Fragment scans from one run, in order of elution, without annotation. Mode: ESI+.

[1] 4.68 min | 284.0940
281.152:9 269.110:10 268.097:10 267.067:8 266.153:15 265.078:12 264.120:14 252.126:12 186.085:13 158.063:14 157.802:8 152.931:8 152.088:8 131.057:11 130.063:100 124.027:10 123.074:11 122.068:19 121.072:10 118.064:12 117.065:13 115.057:7 111.082:11 110.057:13 109.047:12 97.872:12 96.051:9 93.037:12

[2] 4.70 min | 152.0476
127.054:26 121.076:35 108.070:24 94.063:100

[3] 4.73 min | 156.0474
130.061:43 126.043:29 113.039:24 112.022:100 103.053:26 98.055:39

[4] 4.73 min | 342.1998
342.195:100 340.150:14 325.179:22 324.180:18 307.106:6 298.130:5 297.098:4 296.132:5 290.114:7 289.117:7 281.134:6 279.178:6 271.089:4 266.042:5 262.112:5 159.076:10 155.064:5 154.085:10 137.075:4 133.096:4 130.063:6 129.065:4 124.072:5 123.077:5 122.097:9 111.058:14 109.074:6 107.043:12

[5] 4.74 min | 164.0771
149.062:19 134.054:13 129.972:7 123.112:7 123.059:16 121.064:17 120.078:35 109.922:9 107.027:6 106.073:57 106.011:10 105.067:100 104.047:23 103.066:14 94.058:22 93.033:34 92.041:24

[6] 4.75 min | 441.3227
425.182:82 423.122:78 406.127:64 403.101:64 399.101:78 398.090:78 391.126:58 377.137:67 375.075:85 372.026:69 356.059:72 345.093:58 336.223:57 332.111:71 330.075:72 315.106:69 296.090:71 294.176:62 288.097:64 282.094:86 271.079:61 138.071:65 130.062:100 119.043:60 114.026:67 113.123:65 103.094:68 94.026:74

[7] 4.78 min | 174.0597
158.057:5 157.059:2 156.046:5 130.065:24 129.050:1 128.038:1 123.014:2 115.032:5 114.035:59 113.028:89 112.021:100 103.052:10 102.044:4 99.011:13

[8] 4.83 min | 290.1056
288.128:31 281.014:31 273.188:31 273.073:29 271.114:28 262.104:37 176.041:52 159.068:33 140.999:30 140.032:71 138.083:36 132.976:33 130.067:27 126.094:29 124.063:26 122.079:35 120.036:100 112.036:43 111.047:80 107.048:39 106.072:37 105.062:38 104.057:38 103.047:30 100.073:32 98.054:29 97.057:36 96.062:50

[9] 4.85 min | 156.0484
115.038:15 114.033:48 113.137:2 113.028:88 112.944:2 112.023:100 109.079:10 103.049:12 102.061:12 99.008:22

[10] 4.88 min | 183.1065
144.039:35 142.029:40 139.089:27 136.079:33 135.092:41 132.043:35 131.964:28 125.105:39 123.090:100 122.078:40 121.077:44 116.096:9 115.918:11 115.054:24 111.020:33 109.074:17 108.057:98 107.062:64 106.063:28 98.052:20 96.076:24 94.054:39 93.038:28 91.050:24

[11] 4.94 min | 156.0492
132.010:12 130.068:25 125.034:18 116.054:12 115.116:5 114.036:27 113.030:100 112.022:74 111.942:9 110.016:16 99.017:27 98.059:13 97.006:15

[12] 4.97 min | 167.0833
139.092:37 128.051:25 124.060:27 123.051:41 122.978:20 122.078:100 121.959:17 121.038:30 120.946:9 118.053:25 116.061:52 108.044:26 107.059:65 105.138:9 105.063:77 95.051:31 92.009:17

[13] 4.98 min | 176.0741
158.058:14 156.040:5 136.051:2 134.098:2 131.066:18 130.064:100 129.053:3 128.100:2 128.044:6 126.032:2 122.083:2 120.072:2 116.087:2 115.032:4 114.033:11 113.028:32 112.025:33 108.088:4 107.063:4 106.059:6 104.055:11 103.051:58 102.041:10 100.075:2 99.014:7 94.062:2 93.048:3 92.029:2

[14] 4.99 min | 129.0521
112.608:26 112.020:100 111.968:17

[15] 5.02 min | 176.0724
158.060:13 156.073:3 146.070:2 134.060:3 133.928:2 132.042:3 131.065:12 130.064:100 129.053:5 128.048:14 127.144:2 121.072:6 118.079:2 117.061:2 114.038:15 113.031:13 112.019:19 109.079:2 107.077:2 104.123:2 104.057:9 103.050:78 102.045:16 100.017:2 99.004:2 96.994:2 93.053:2 91.052:3

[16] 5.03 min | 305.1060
303.122:28 290.095:19 289.127:9 288.098:23 287.095:11 286.151:22 285.175:13 279.117:10 278.120:11 277.109:100 262.117:8 260.999:11 259.104:15 153.067:9 143.071:9 138.087:12 125.072:12 124.056:8 123.080:23 122.081:9 112.035:9 109.093:10 109.035:9 107.044:10 104.048:10 100.069:8 98.051:9 91.052:8

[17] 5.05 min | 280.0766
278.136:39 276.991:23 265.105:49 264.131:21 263.145:50 262.073:35 261.102:41 220.944:22 164.009:26 159.071:30 149.012:45 147.085:25 132.067:45 131.049:22 130.068:80 128.052:28 123.077:74 122.069:100 121.032:35 116.057:23 115.043:25 112.046:30 110.053:52 108.063:21 106.065:22 103.044:23 95.056:24 94.056:21

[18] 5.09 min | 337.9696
336.136:100 328.114:62 321.091:55 320.135:92 319.276:87 318.122:82 311.150:47 305.128:61 299.118:67 298.040:98 295.100:48 293.180:47 291.179:47 279.130:77 270.066:47 211.109:72 205.116:67 146.066:64 136.064:55 133.114:60 130.068:66 124.114:55 123.079:70 122.058:61 110.055:48 98.057:90 96.040:74 92.058:46

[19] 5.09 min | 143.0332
126.034:33 116.036:11 113.136:9 113.026:100 112.026:27 102.087:27 99.021:19 91.053:32

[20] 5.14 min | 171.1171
155.935:8 126.056:22 125.104:6 122.081:43 114.091:40 113.897:6 112.041:18 99.047:23 98.091:21 97.061:100 92.046:16 86.095:26 57.944:25

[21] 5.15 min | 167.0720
152.032:56 139.081:55 138.072:55 134.024:34 126.048:27 122.112:44 122.057:40 109.086:19 108.127:13 108.062:46 107.048:100 106.062:54 98.008:29 95.062:60 91.063:44

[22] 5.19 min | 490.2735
490.273:100 488.538:5 485.742:4 472.265:4 472.083:6 452.164:4 446.193:4 445.184:5 426.175:4 408.103:6 400.270:4 398.963:4 345.136:5 327.097:5 321.965:10 320.139:8 308.101:4 267.127:4 266.095:5 154.085:4 147.039:5 146.046:5 130.034:4 123.073:4 119.043:4 112.959:4 110.062:5 97.063:4

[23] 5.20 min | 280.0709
280.075:100 278.092:27 263.085:70 262.070:15 208.093:14 149.015:22 144.050:18 131.974:15 130.087:22 128.055:28 125.063:25 123.077:71 122.070:85 121.034:25 120.037:16 117.968:23 116.053:18 111.077:18 110.056:45 109.068:16 107.042:39 106.076:18 103.048:17 101.078:16 100.070:23 97.035:16 95.085:32 94.053:40

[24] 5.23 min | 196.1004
196.098:2 164.089:2 145.076:3 136.059:3 134.057:4 133.043:2 124.063:2 123.065:8 122.059:100 121.064:5 120.040:7 119.056:3 118.058:4 117.060:4 115.045:2 112.039:9 110.076:2 109.061:2 108.049:5 106.064:6 104.045:10 103.050:2 98.058:2 96.041:6 95.034:10 94.060:9 93.066:3 92.042:3

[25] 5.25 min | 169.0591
153.031:53 152.044:100 140.043:23 137.984:4 137.124:30 134.020:24 132.035:23 122.081:24 113.035:21 111.036:6 110.055:10 109.069:31 99.053:29

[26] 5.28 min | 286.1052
284.130:6 268.150:3 267.104:12 252.113:3 192.074:3 159.125:4 159.077:3 158.060:22 146.064:8 140.013:5 138.061:3 133.062:4 131.065:12 130.065:100 128.052:6 123.081:4 122.105:3 113.076:3 112.027:5 110.069:5 109.052:4 108.047:3 104.057:4 103.050:25 98.004:4 96.075:4 95.060:3 94.065:6

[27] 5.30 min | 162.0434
145.074:30 134.056:20 123.063:35 120.044:24 117.058:28 111.099:27 106.064:66 105.069:100 104.053:35 103.043:70 100.072:13 91.045:27 89.053:6 64.944:12

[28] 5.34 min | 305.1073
305.106:100 288.126:2 287.133:2 279.108:2 278.123:9 277.112:45 275.109:1 260.078:2 259.143:1 162.084:1 152.042:1 145.086:1 138.041:2 134.062:2 130.067:2 124.083:2 123.079:15 122.074:4 121.074:1 121.014:1 119.067:1 111.026:2 110.071:3 107.048:2 97.007:2 96.066:1 94.067:1 93.054:1

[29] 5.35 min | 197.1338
195.125:9 178.125:7 164.064:7 150.085:5 148.081:7 146.049:8 140.077:8 135.090:24 127.068:7 125.067:7 122.061:100 121.066:10 120.046:22 112.052:8 111.061:8 110.055:10 109.055:8 107.063:16 106.063:8 105.049:8 104.045:9 101.064:8 99.040:9 97.071:13 96.086:7 95.030:9 94.058:19 91.049:7

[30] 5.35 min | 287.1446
287.147:100 272.110:2 271.112:3 268.090:5 267.081:6 225.079:3 183.025:2 160.120:2 158.080:3 133.050:2 131.928:2 131.065:5 130.060:12 129.042:3 125.036:3 124.077:2 123.078:7 122.074:5 121.071:2 120.072:2 116.061:3 113.033:4 109.086:2 108.069:4 107.048:6 103.052:8 94.061:2 87.947:2

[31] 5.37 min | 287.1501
287.150:100 285.176:4 285.090:2 272.098:3 271.137:3 270.076:2 268.098:2 267.082:12 256.068:5 253.078:2 166.072:2 161.072:3 158.061:4 153.115:2 143.061:3 131.067:3 130.062:15 128.065:5 123.074:5 122.075:10 115.074:3 107.060:4 106.043:3 105.066:5 103.051:5 102.040:4 99.020:3 96.048:2

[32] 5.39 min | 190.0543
162.054:51 148.077:14 147.056:10 145.919:15 145.071:18 139.041:9 134.049:12 131.061:25 130.060:39 128.077:15 120.076:15 119.049:33 118.154:11 117.053:7 116.051:100 115.050:23 111.033:22 108.059:13 105.068:11 103.049:12 102.054:8 101.016:8 100.021:9 99.022:43 97.004:18 95.041:14 89.033:84 53.023:20

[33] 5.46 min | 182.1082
147.080:23 146.064:20 144.043:7 140.133:22 136.081:37 135.083:22 123.093:18 122.078:41 121.984:9 121.077:100 120.068:48 119.070:16 112.032:19 110.080:17 108.066:75 107.066:91 106.995:10 106.046:18 104.048:32 103.058:9 102.095:9 102.054:7 102.001:5 99.041:17 97.073:26 94.061:44 93.046:19 91.043:11

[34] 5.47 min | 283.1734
281.131:87 267.085:100 266.108:37 264.100:35 262.849:19 257.123:33 159.060:37 158.041:42 150.088:42 144.049:30 140.036:31 135.083:35 134.099:41 133.080:44 130.061:72 129.042:40 128.058:41 125.096:39 124.038:23 123.094:39 122.067:49 121.082:46 114.029:23 111.020:55 104.040:35 95.060:32 91.048:42 89.056:36

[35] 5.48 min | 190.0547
164.202:7 163.042:8 162.052:13 155.064:9 148.154:4 144.045:13 135.096:13 134.066:13 133.030:11 131.072:10 130.068:7 126.090:14 126.023:3 121.076:11 120.052:3 118.051:20 117.064:25 116.051:100 115.093:11 108.060:15 107.056:9 106.062:11 105.060:14 104.051:27 103.051:42 101.031:14 92.045:13 89.034:66

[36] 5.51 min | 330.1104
330.108:70 328.259:8 328.142:27 314.122:7 313.111:10 312.132:12 311.173:7 310.123:11 299.111:7 286.140:16 277.073:6 276.057:9 271.074:8 270.184:8 158.058:71 149.058:8 140.050:6 131.065:7 130.066:100 123.061:7 122.084:9 120.117:6 119.990:7 117.053:7 114.083:7 113.057:7 109.034:17 96.043:6

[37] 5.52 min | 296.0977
294.171:20 294.077:11 280.122:10 278.110:40 269.106:22 268.113:100 263.138:10 262.136:11 260.108:10 250.080:16 208.043:14 159.050:12 153.041:14 152.100:12 143.063:23 132.041:13 130.058:14 128.048:32 125.100:15 122.058:18 118.056:21 117.060:11 112.034:11 110.081:21 109.064:13 107.049:25 105.043:11 103.051:45

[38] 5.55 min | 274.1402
274.144:100 272.095:19 261.062:25 258.090:18 257.126:24 256.192:8 256.102:16 178.917:11 169.082:11 156.082:11 155.078:9 144.079:66 142.050:11 131.078:11 129.057:13 128.057:14 126.099:8 123.078:34 122.058:13 121.051:9 120.045:26 116.062:11 114.094:23 110.072:17 108.043:13 99.056:9 94.056:8 89.025:11

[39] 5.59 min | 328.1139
326.149:16 315.918:5 311.151:11 309.157:13 289.136:5 281.101:6 281.027:7 270.125:5 263.060:6 159.061:9 158.063:24 135.061:5 133.926:7 132.072:7 131.075:11 130.065:100 120.070:9 118.072:7 115.068:6 114.086:6 112.070:8 111.075:5 109.030:5 107.048:14 106.053:5 104.057:5 103.048:7 91.042:5

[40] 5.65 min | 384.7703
384.767:48 383.177:34 369.138:17 367.267:12 367.191:12 366.185:11 366.108:12 365.131:16 354.199:27 337.109:13 336.156:12 333.078:14 323.124:15 317.086:21 315.269:13 306.114:12 286.156:11 284.187:20 281.139:12 276.073:18 133.069:11 130.028:13 123.039:14 108.085:12 106.053:12 102.088:100 100.013:11 99.036:15

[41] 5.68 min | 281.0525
279.113:18 265.084:5 264.073:6 263.101:5 262.105:4 261.116:5 253.089:5 218.084:3 185.132:5 150.028:5 148.091:6 147.107:12 144.077:4 132.070:6 123.077:100 122.069:38 121.063:6 120.073:13 118.035:6 117.975:5 117.052:4 115.046:8 113.026:13 106.060:5 104.045:9 103.053:6 99.041:5 95.066:6

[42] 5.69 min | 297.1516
295.121:66 279.119:38 278.146:55 277.166:32 277.062:37 268.104:20 264.084:24 263.150:25 262.140:20 255.122:30 237.083:48 186.167:42 168.015:44 155.085:23 149.070:22 144.090:31 137.067:33 136.064:100 133.047:30 130.059:44 128.047:63 123.073:80 122.047:30 119.040:37 118.063:53 114.028:43 113.027:22 103.052:33

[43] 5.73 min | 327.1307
325.130:28 311.135:51 310.124:51 309.117:85 308.132:59 307.077:36 299.135:64 294.034:29 280.113:29 275.282:25 273.085:28 271.146:28 258.099:25 159.062:65 158.068:30 146.092:26 145.061:29 136.071:100 132.086:53 130.064:90 129.061:25 127.034:25 122.071:25 120.086:29 119.045:81 107.039:64 103.054:75 96.051:29

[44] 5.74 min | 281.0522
279.134:7 267.055:3 265.099:6 264.087:3 263.094:9 255.035:2 159.994:2 149.031:5 143.060:3 135.088:2 134.059:3 132.042:3 131.064:3 124.080:9 123.078:100 122.070:55 117.983:5 117.048:3 109.070:3 108.066:6 107.049:3 106.067:4 105.048:3 104.057:2 101.059:3 98.054:3 97.061:3 95.056:3

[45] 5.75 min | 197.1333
169.138:8 154.073:7 152.100:6 147.120:7 141.136:16 137.064:12 132.064:10 127.081:16 126.058:7 125.080:17 124.111:71 121.077:10 120.072:6 119.053:7 115.048:11 112.108:14 112.023:6 110.052:6 109.079:12 108.063:10 107.057:9 106.044:6 105.072:10 100.071:100 99.058:7 98.050:29 97.045:15 96.043:6

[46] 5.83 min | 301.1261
301.122:22 299.105:9 286.126:9 285.121:80 284.105:78 283.169:8 281.134:7 274.095:5 268.092:9 266.090:6 264.051:5 238.030:6 153.048:4 151.051:6 140.133:6 131.066:17 130.065:100 118.057:5 116.045:6 115.050:17 108.049:10 107.049:7 106.030:6 104.036:6 103.053:10 101.047:4 100.999:7 95.051:10

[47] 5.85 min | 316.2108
316.211:100 314.143:6 300.103:10 299.110:7 297.138:5 286.100:4 284.085:3 283.171:3 272.131:3 271.054:4 270.116:3 269.085:6 152.064:3 146.062:3 138.997:4 131.052:3 130.066:8 123.083:4 122.082:3 115.045:6 110.065:6 109.060:3 104.044:3 103.093:4 102.090:68 102.016:3 97.022:4 95.078:3

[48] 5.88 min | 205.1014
153.067:3 148.074:3 147.093:4 145.078:6 144.095:3 141.093:3 133.111:5 132.079:15 131.067:13 130.061:7 121.086:4 120.078:85 118.059:10 117.060:15 116.055:3 115.050:16 114.038:11 105.071:7 104.046:11 103.052:100 102.041:5 101.033:3 98.061:3 97.014:3 94.053:9 93.063:5 92.053:8 91.052:16

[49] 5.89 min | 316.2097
316.209:100 314.132:5 301.085:2 299.118:6 298.177:2 297.109:3 285.106:2 283.112:2 272.122:3 271.147:2 270.105:2 268.120:3 258.151:2 158.055:2 134.059:2 130.062:4 128.110:5 125.073:2 123.114:8 121.049:2 115.035:3 113.032:2 110.059:8 109.090:2 108.078:2 103.096:2 102.089:81 101.008:2

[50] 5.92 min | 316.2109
316.212:95 314.257:2 314.127:4 309.025:2 300.103:4 299.108:5 298.126:3 297.110:2 291.231:2 283.074:3 274.177:2 268.115:3 258.129:2 160.068:2 138.064:2 136.066:2 133.064:2 130.063:3 128.104:4 123.103:3 122.087:3 115.049:3 110.058:2 109.074:3 108.094:2 103.086:4 102.087:100 95.077:7

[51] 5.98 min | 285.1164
283.113:66 282.859:11 268.184:12 258.077:15 257.109:12 257.037:12 256.117:22 255.110:100 252.054:11 167.088:15 158.092:14 143.065:13 138.048:11 136.044:12 133.077:12 130.065:18 123.077:13 122.062:22 121.079:14 118.063:13 116.048:34 115.058:56 113.073:14 110.081:13 106.055:13 103.049:21 101.044:12 91.058:13

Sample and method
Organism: Bacillus axarquiensis
Mass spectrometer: micrOTOF-Q II
Study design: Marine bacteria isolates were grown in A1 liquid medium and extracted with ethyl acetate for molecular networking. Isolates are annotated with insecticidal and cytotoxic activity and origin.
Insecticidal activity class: C
Method: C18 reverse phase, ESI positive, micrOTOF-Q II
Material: bacterial culture extract
Medium: A1 liquid medium
Extract: ethyl acetate
Data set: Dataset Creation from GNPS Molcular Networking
